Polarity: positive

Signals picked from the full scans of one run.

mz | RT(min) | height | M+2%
112.900 | 0.81 | 4.9e2 | -
114.899 | 0.81 | 2.7e2 | -
334.999 | 0.81 | 2.3e2 | -
222.994 | 0.82 | 1.2e3 | -
213.081 | 0.82 | 8.6e2 | -
185.039 | 0.83 | 5.7e2 | -
296.073 | 0.83 | 5.6e2 | -
139.919 | 0.83 | 3.0e2 | -
550.690 | 0.83 | 2.3e2 | -
174.901 | 0.84 | 2.1e2 | -
130.051 | 0.85 | 5.5e2 | -
147.080 | 0.85 | 4.1e2 | -
258.116 | 0.85 | 2.9e2 | -
104.103 | 0.85 | 6.7e2 | -
148.066 | 0.86 | 2.7e2 | -
219.032 | 0.87 | 2.4e2 | -
159.082 | 0.87 | 1.8e2 | -
455.118 | 0.89 | 3.4e2 | -
458.188 | 0.92 | 1.5e3 | -
1065.306 | 0.92 | 3.0e2 | -
381.073 | 0.93 | 2.9e3 | -
543.131 | 0.93 | 8.1e2 | -
382.087 | 0.93 | 7.2e2 | -
244.097 | 0.93 | 6.8e2 | -
383.086 | 0.93 | 6.0e2 | -
723.194 | 0.93 | 5.6e2 | -
620.234 | 0.93 | 4.2e2 | -
783.216 | 0.93 | 3.4e2 | -
117.076 | 0.93 | 3.1e2 | -
664.115 | 0.94 | 3.2e2 | -
127.044 | 0.94 | 2.2e2 | -
360.157 | 0.94 | 1.9e2 | -
130.052 | 0.94 | 1.9e2 | -
148.058 | 0.94 | 1.8e2 | -
348.057 | 0.96 | 4.6e2 | 19
465.967 | 0.96 | 3.3e2 | -
104.109 | 0.96 | 2.5e2 | -
309.102 | 1.16 | 2.4e2 | -
118.090 | 1.29 | 2.4e2 | -
130.090 | 1.30 | 2.7e2 | -
309.100 | 1.45 | 6.1e2 | -
310.095 | 1.45 | 3.7e2 | -
179.053 | 1.45 | 3.6e2 | -
308.081 | 1.46 | 2.1e3 | -
332.137 | 1.83 | 7.0e2 | -
307.083 | 1.88 | 4.0e2 | -
182.086 | 1.88 | 2.8e2 | -
613.159 | 1.88 | 1.9e2 | -
132.105 | 1.97 | 3.5e2 | -
121.068 | 2.00 | 2.3e2 | -
132.104 | 2.06 | 4.1e2 | -
180.092 | 2.17 | 2.0e2 | -
1094.111 | 2.22 | 3.0e2 | 59
134.050 | 2.22 | 2.3e2 | -
667.149 | 2.23 | 2.0e3 | 21
294.104 | 2.23 | 2.0e3 | 8
132.046 | 2.23 | 1.7e3 | -
374.060 | 2.23 | 6.7e2 | 13
747.105 | 2.23 | 5.2e2 | 30
1040.193 | 2.23 | 3.7e2 | 34
133.057 | 2.23 | 2.5e2 | -
960.238 | 2.23 | 1.9e2 | -
427.980 | 2.27 | 2.2e2 | 33
347.017 | 2.27 | 2.6e2 | -
538.127 | 2.30 | 1.5e3 | -
540.127 | 2.30 | 2.5e2 | -
226.074 | 2.39 | 6.2e2 | -
240.056 | 2.55 | 3.1e2 | -
166.087 | 2.56 | 6.6e2 | -
120.083 | 2.56 | 4.6e2 | -
384.118 | 2.63 | 2.3e2 | -
125.027 | 2.73 | 2.0e2 | -
238.098 | 2.82 | 2.7e2 | -
400.150 | 2.82 | 2.4e2 | -
188.116 | 2.82 | 2.1e2 | -
146.068 | 2.91 | 2.3e2 | -
188.074 | 3.22 | 4.1e2 | -
158.967 | 3.29 | 2.3e2 | -
502.989 | 3.32 | 3.0e2 | -
422.027 | 3.32 | 2.3e2 | -
207.060 | 3.33 | 1.2e3 | -
369.114 | 3.33 | 9.5e2 | 9
862.218 | 3.33 | 8.8e2 | 27
130.068 | 3.33 | 4.2e2 | -
817.172 | 3.33 | 3.4e2 | 25
498.172 | 3.33 | 3.0e2 | -
208.069 | 3.33 | 2.5e2 | -
494.123 | 3.33 | 2.2e2 | -
252.110 | 3.34 | 1.5e3 | -
202.129 | 3.34 | 5.9e2 | -
253.118 | 3.34 | 3.0e2 | -
381.145 | 3.34 | 2.6e2 | -
254.113 | 3.34 | 2.3e2 | -
907.267 | 3.34 | 2.2e2 | -
548.038 | 3.34 | 2.1e2 | 28
414.161 | 3.35 | 1.5e3 | 20
207.069 | 3.42 | 2.1e2 | -
277.171 | 3.60 | 2.2e2 | 5
741.221 | 3.73 | 9.4e2 | 14
595.169 | 3.73 | 2.3e2 | -
182.068 | 3.74 | 2.8e2 | -
440.044 | 3.81 | 3.2e2 | -
225.078 | 3.82 | 9.3e2 | -
440.040 | 3.82 | 3.5e2 | -
208.075 | 3.82 | 2.9e2 | -
664.108 | 3.82 | 2.8e2 | -
386.125 | 3.82 | 2.8e2 | -
441.050 | 3.82 | 2.8e2 | -
665.112 | 3.82 | 2.5e2 | -
795.226 | 3.82 | 2.2e2 | -
827.163 | 3.82 | 2.0e2 | -
224.073 | 3.82 | 1.9e2 | -
399.123 | 3.86 | 7.9e2 | -
237.073 | 3.86 | 6.0e2 | -
160.080 | 3.86 | 3.8e2 | -
533.001 | 3.86 | 2.2e2 | 33
193.130 | 3.91 | 2.5e2 | -
404.159 | 3.96 | 2.7e2 | -
611.157 | 3.96 | 1.9e2 | -
207.069 | 3.97 | 3.7e2 | -
225.081 | 3.97 | 1.9e2 | -
1343.341 | 4.15 | 2.1e2 | 27
595.163 | 4.25 | 2.1e3 | 9
433.115 | 4.25 | 2.9e2 | -
236.185 | 4.34 | 6.6e2 | -
399.125 | 4.44 | 3.5e2 | -
160.081 | 4.44 | 3.1e2 | -
237.074 | 4.44 | 3.1e2 | -
799.336 | 4.45 | 2.3e2 | -
207.143 | 4.55 | 2.5e2 | -
579.169 | 4.59 | 9.9e2 | 8
433.114 | 4.59 | 5.4e2 | 7
441.138 | 4.79 | 3.5e2 | -
436.183 | 4.79 | 3.3e2 | -
472.070 | 4.79 | 1.9e2 | -
207.056 | 4.87 | 1.6e3 | -
1075.156 | 4.87 | 1.0e3 | 35
340.081 | 4.87 | 8.4e2 | -
735.083 | 4.87 | 7.9e2 | 25
208.078 | 4.87 | 5.7e2 | -
1415.234 | 4.87 | 5.5e2 | 37
1045.196 | 4.87 | 4.6e2 | 20
341.088 | 4.87 | 4.5e2 | -
698.190 | 4.87 | 4.0e2 | -
207.420 | 4.87 | 3.8e2 | -
323.079 | 4.87 | 3.5e2 | -
225.082 | 4.87 | 3.0e2 | -
207.485 | 4.87 | 2.8e2 | -
705.123 | 4.87 | 2.8e2 | 16
175.043 | 4.87 | 2.7e2 | -
512.207 | 4.87 | 2.5e2 | -
703.144 | 4.87 | 2.4e2 | -
734.079 | 4.87 | 2.1e2 | -
647.122 | 4.88 | 1.4e3 | 11
1074.150 | 4.88 | 3.7e2 | -
325.061 | 4.89 | 2.1e2 | -
436.029 | 4.95 | 2.0e2 | -
735.082 | 4.96 | 5.0e2 | -
358.116 | 4.96 | 4.9e2 | -
435.026 | 4.96 | 3.5e2 | -
395.010 | 4.96 | 2.8e2 | 32
734.071 | 4.96 | 2.8e2 | -
705.124 | 4.96 | 2.6e2 | -
341.087 | 4.96 | 2.3e2 | -
384.154 | 5.18 | 3.9e2 | -
222.103 | 5.19 | 5.8e2 | 14
437.065 | 5.19 | 2.9e2 | 18
518.029 | 5.19 | 2.2e2 | 46
575.174 | 5.42 | 1.2e3 | -
202.130 | 5.69 | 3.0e2 | 10
369.121 | 5.73 | 2.3e2 | -
451.080 | 5.89 | 5.5e2 | -
532.044 | 5.89 | 3.9e2 | -
138.131 | 5.89 | 2.9e2 | -
237.121 | 5.89 | 2.6e2 | -
534.043 | 5.89 | 1.9e2 | -
218.108 | 5.89 | 1.9e2 | -
422.129 | 5.89 | 1.9e2 | -
238.118 | 5.89 | 1.9e2 | -
236.114 | 5.89 | 1.3e3 | -
398.167 | 5.89 | 9.9e2 | 14
543.206 | 6.32 | 2.5e2 | -
158.966 | 8.80 | 3.2e2 | -
387.180 | 8.95 | 1.6e3 | 6
404.210 | 8.95 | 3.5e2 | -
418.225 | 8.95 | 3.2e2 | -
790.377 | 8.95 | 1.9e2 | 17
105.074 | 8.96 | 2.0e2 | -
270.285 | 14.86 | 2.2e2 | -
282.284 | 14.90 | 3.7e2 | -
478.442 | 14.98 | 1.9e2 | -
468.451 | 14.99 | 2.0e2 | -
1241.526 | 15.04 | 5.0e2 | -
677.192 | 15.05 | 2.1e2 | -
622.277 | 15.08 | 2.5e3 | 7
621.264 | 15.09 | 5.8e3 | -
620.263 | 15.09 | 1.9e3 | -
466.439 | 15.10 | 2.3e2 | -
480.458 | 15.13 | 2.7e2 | -
504.458 | 15.18 | 2.0e2 | -
100.512 | 15.20 | 3.1e2 | -
139.993 | 15.20 | 3.5e2 | -
518.474 | 15.20 | 2.1e2 | -
182.971 | 15.20 | 2.0e2 | -
468.455 | 15.23 | 2.6e2 | -
492.457 | 15.24 | 2.6e2 | -
111.020 | 15.26 | 9.5e2 | -
112.019 | 15.26 | 5.6e2 | -
566.561 | 15.26 | 1.9e2 | -
554.180 | 15.29 | 2.6e2 | 38
372.108 | 15.29 | 1.9e2 | -
184.992 | 15.30 | 3.0e2 | -
528.433 | 15.30 | 1.9e2 | -
371.107 | 15.31 | 4.9e2 | -
510.503 | 15.31 | 3.1e2 | -
572.492 | 15.31 | 2.0e2 | -
143.966 | 15.31 | 1.8e2 | -
593.277 | 15.32 | 1.4e3 | -
111.526 | 15.34 | 2.1e2 | -
580.574 | 15.36 | 2.0e2 | -
482.467 | 15.37 | 3.2e2 | -
614.523 | 15.37 | 2.0e2 | -
526.533 | 15.40 | 1.9e2 | -
506.473 | 15.41 | 3.2e2 | -
810.535 | 15.42 | 2.2e2 | -
560.523 | 15.42 | 2.4e2 | -
540.551 | 15.48 | 1.9e2 | -
535.500 | 15.49 | 1.9e2 | -
484.489 | 15.50 | 2.0e2 | -
594.593 | 15.53 | 2.3e2 | -
523.503 | 15.53 | 2.1e2 | -
572.518 | 15.54 | 2.1e2 | -
580.573 | 15.57 | 2.4e2 | -
508.489 | 15.62 | 4.0e2 | -
468.447 | 15.64 | 2.2e2 | -
634.625 | 15.64 | 2.0e2 | -
490.441 | 15.64 | 1.8e2 | -
539.535 | 15.65 | 1.9e2 | -
586.529 | 15.66 | 2.1e2 | -
494.474 | 15.67 | 3.4e2 | -
496.485 | 15.68 | 3.8e2 | -
546.503 | 15.68 | 3.0e2 | -
622.618 | 15.68 | 2.1e2 | -
520.489 | 15.69 | 3.5e2 | -
512.518 | 15.70 | 2.5e2 | -
544.488 | 15.71 | 2.0e2 | -
510.503 | 15.73 | 3.8e2 | -
558.503 | 15.73 | 2.0e2 | -
536.518 | 15.74 | 4.4e2 | -
522.504 | 15.74 | 4.2e2 | -
548.519 | 15.74 | 4.0e2 | -
509.487 | 15.74 | 2.0e2 | -
504.455 | 15.74 | 2.0e2 | -
534.504 | 15.75 | 4.0e2 | -
634.619 | 15.75 | 2.2e2 | -
532.488 | 15.77 | 2.8e2 | -
526.534 | 15.79 | 2.9e2 | -
395.226 | 15.79 | 2.7e2 | -
608.608 | 15.79 | 2.6e2 | -
480.451 | 15.79 | 2.5e2 | -
586.529 | 15.79 | 2.4e2 | -
598.532 | 15.79 | 1.9e2 | -
507.470 | 15.79 | 1.9e2 | -
562.535 | 15.80 | 4.1e2 | -
588.549 | 15.80 | 3.1e2 | -
540.548 | 15.80 | 2.9e2 | -
537.520 | 15.80 | 2.4e2 | -
561.517 | 15.80 | 1.9e2 | -
636.640 | 15.80 | 1.9e2 | -
440.364 | 15.80 | 1.8e2 | -
524.518 | 15.81 | 4.3e2 | -
574.533 | 15.81 | 3.1e2 | -
518.472 | 15.81 | 2.4e2 | -
539.537 | 15.81 | 2.0e2 | -
620.609 | 15.81 | 2.4e2 | -
582.591 | 15.81 | 2.0e2 | -
533.486 | 15.81 | 1.8e2 | -
511.504 | 15.82 | 1.8e2 | -
576.547 | 15.83 | 3.9e2 | -
551.535 | 15.83 | 2.5e2 | -
564.547 | 15.84 | 4.6e2 | -
538.534 | 15.84 | 4.2e2 | -
560.518 | 15.84 | 3.1e2 | -
547.501 | 15.84 | 2.0e2 | -
563.534 | 15.85 | 2.3e2 | -
662.652 | 15.85 | 1.8e2 | -
540.545 | 15.86 | 3.0e2 | -
523.502 | 15.86 | 2.3e2 | -
525.520 | 15.86 | 2.0e2 | -
582.594 | 15.86 | 2.0e2 | -
552.549 | 15.87 | 4.1e2 | -
532.482 | 15.87 | 2.9e2 | -
528.430 | 15.87 | 2.5e2 | -
565.551 | 15.87 | 2.5e2 | -
577.550 | 15.87 | 2.0e2 | -
521.487 | 15.88 | 2.1e2 | -
615.536 | 15.88 | 1.9e2 | -
550.532 | 15.89 | 4.7e2 | -
531.422 | 15.89 | 3.3e2 | -
596.607 | 15.89 | 1.9e2 | -
566.563 | 15.90 | 4.1e2 | -
600.534 | 15.90 | 2.6e2 | -
572.511 | 15.90 | 2.0e2 | -
498.503 | 15.91 | 2.3e2 | -
630.592 | 15.91 | 1.9e2 | -
466.432 | 15.91 | 1.8e2 | -
482.469 | 15.92 | 2.3e2 | -
577.551 | 15.93 | 2.1e2 | -
632.609 | 15.94 | 2.3e2 | -
586.526 | 15.94 | 2.3e2 | -
620.610 | 15.95 | 2.6e2 | -
549.519 | 15.95 | 2.3e2 | -
600.548 | 15.95 | 2.2e2 | -
636.636 | 15.96 | 2.3e2 | -
589.544 | 15.97 | 2.1e2 | -
646.624 | 15.97 | 2.0e2 | -
567.567 | 15.97 | 2.0e2 | -
284.300 | 15.98 | 3.0e2 | -
539.530 | 15.99 | 2.0e2 | -
579.564 | 16.00 | 2.2e2 | -
482.453 | 16.01 | 2.9e2 | -
535.499 | 16.01 | 2.1e2 | -
610.614 | 16.01 | 2.0e2 | -
532.489 | 16.02 | 2.3e2 | -
553.551 | 16.02 | 2.1e2 | -
311.320 | 16.03 | 3.6e2 | -
568.578 | 16.03 | 2.6e2 | -
310.311 | 16.03 | 1.2e3 | -
570.482 | 16.04 | 2.6e2 | -
482.469 | 16.04 | 2.2e2 | -
594.592 | 16.06 | 3.0e2 | -
549.515 | 16.06 | 2.3e2 | -
604.580 | 16.07 | 3.3e2 | -
616.577 | 16.07 | 2.2e2 | -
563.526 | 16.07 | 2.1e2 | -
578.565 | 16.08 | 4.2e2 | -
628.574 | 16.08 | 1.8e2 | -
630.592 | 16.10 | 2.0e2 | -
614.530 | 16.11 | 3.1e2 | -
540.548 | 16.11 | 2.5e2 | -
636.629 | 16.11 | 2.1e2 | -
532.483 | 16.12 | 2.4e2 | -
591.562 | 16.12 | 2.1e2 | -
523.494 | 16.12 | 2.0e2 | -
537.515 | 16.13 | 2.2e2 | -
554.563 | 16.14 | 3.0e2 | -
685.529 | 16.14 | 2.3e2 | -
600.537 | 16.14 | 2.2e2 | -
563.532 | 16.15 | 2.2e2 | -
593.579 | 16.15 | 2.0e2 | -
650.654 | 16.15 | 1.9e2 | -
658.514 | 16.15 | 1.9e2 | -
547.490 | 16.16 | 1.9e2 | -
605.570 | 16.16 | 1.9e2 | -
636.638 | 16.17 | 1.9e2 | -
336.329 | 16.18 | 4.2e2 | -
600.545 | 16.18 | 2.2e2 | -
572.485 | 16.19 | 2.8e2 | -
632.604 | 16.19 | 2.3e2 | -
648.637 | 16.20 | 2.0e2 | -
468.425 | 16.21 | 2.3e2 | -
563.525 | 16.21 | 2.1e2 | -
618.595 | 16.23 | 2.6e2 | -
608.606 | 16.23 | 2.5e2 | -
535.496 | 16.23 | 2.0e2 | -
630.594 | 16.25 | 1.9e2 | -
628.198 | 16.25 | 6.8e2 | -
642.215 | 16.25 | 2.1e2 | -
454.394 | 16.26 | 1.9e2 | -
482.447 | 16.27 | 2.7e2 | -
581.580 | 16.27 | 1.9e2 | -
1212.561 | 16.30 | 7.4e2 | -
1213.536 | 16.31 | 1.1e4 | -
608.025 | 16.31 | 6.6e3 | -
607.880 | 16.31 | 4.6e3 | -
609.308 | 16.31 | 3.1e3 | -
607.662 | 16.31 | 2.5e3 | -
606.284 | 16.31 | 2.3e3 | -
639.284 | 16.31 | 1.4e3 | 18
623.291 | 16.31 | 6.6e2 | 11
1819.860 | 16.31 | 5.4e2 | 78
622.284 | 16.31 | 5.3e2 | -
673.290 | 16.31 | 4.1e2 | 18
638.280 | 16.31 | 3.1e2 | -
689.285 | 16.31 | 2.8e2 | -
1279.563 | 16.31 | 2.5e2 | 35
694.290 | 16.31 | 2.1e2 | -
701.287 | 16.31 | 1.9e2 | -
621.279 | 16.31 | 1.8e2 | -
1214.554 | 16.32 | 1.1e4 | -
608.273 | 16.32 | 8.5e3 | -
1215.584 | 16.32 | 4.4e3 | 7
655.278 | 16.32 | 1.4e3 | 21
609.009 | 16.32 | 1.2e3 | -
1229.564 | 16.32 | 5.1e2 | -
1261.555 | 16.32 | 4.4e2 | 57
1245.562 | 16.32 | 4.2e2 | 54
1235.552 | 16.32 | 3.9e2 | 42
671.275 | 16.32 | 3.0e2 | -
610.309 | 16.34 | 3.6e2 | -
